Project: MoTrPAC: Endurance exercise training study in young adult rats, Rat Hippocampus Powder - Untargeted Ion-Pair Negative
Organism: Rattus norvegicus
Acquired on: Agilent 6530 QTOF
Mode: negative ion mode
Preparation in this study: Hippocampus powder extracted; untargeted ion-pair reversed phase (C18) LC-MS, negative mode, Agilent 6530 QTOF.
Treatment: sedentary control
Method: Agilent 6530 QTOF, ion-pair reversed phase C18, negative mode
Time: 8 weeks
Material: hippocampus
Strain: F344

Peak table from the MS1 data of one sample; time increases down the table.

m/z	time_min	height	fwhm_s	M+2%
651.009	2.01	1.2e3	12	-
469.014	2.01	1.2e3	8	-
451.043	2.03	5.5e3	9	-
451.067	2.03	3.9e3	8	-
609.062	2.03	3.7e3	8	-
533.043	2.03	3.2e3	11	-
533.071	2.03	2.8e3	5	-
369.038	2.03	2.8e3	7	-
408.992	2.03	2.4e3	9	-
430.974	2.03	2.2e3	10	-
250.972	2.03	2.1e3	10	-
375.021	2.03	1.9e3	12	-
479.006	2.03	1.9e3	12	-
412.995	2.03	1.8e3	7	-
391.022	2.03	1.7e3	10	-
877.038	2.03	1.4e3	11	-
494.996	2.03	1.3e3	9	-
625.043	2.03	1.3e3	6	-
545.022	2.03	1.3e3	12	-
374.991	2.03	1.2e3	14	-
473.024	2.05	4.5e3	9	-
397.006	2.05	3.9e3	12	-
527.055	2.05	3.0e3	9	-
397.033	2.05	2.9e3	10	-
375.053	2.05	2.9e3	11	-
685.072	2.05	2.6e3	7	-
414.979	2.05	1.9e3	11	-
321.020	2.05	1.8e3	14	-
843.096	2.05	1.7e3	7	-
801.031	2.05	1.5e3	9	-
569.003	2.05	1.3e3	6	-
654.972	2.05	1.2e3	12	-
899.016	2.06	1.2e3	6	81
348.970	2.06	1.2e3	6	-
556.973	2.10	1.3e3	13	-
309.047	2.11	2.4e3	8	-
338.087	2.13	2.7e3	6	-
535.122	2.13	1.2e3	7	-
738.180	2.15	2.1e3	7	-
541.140	2.16	2.3e3	4	-
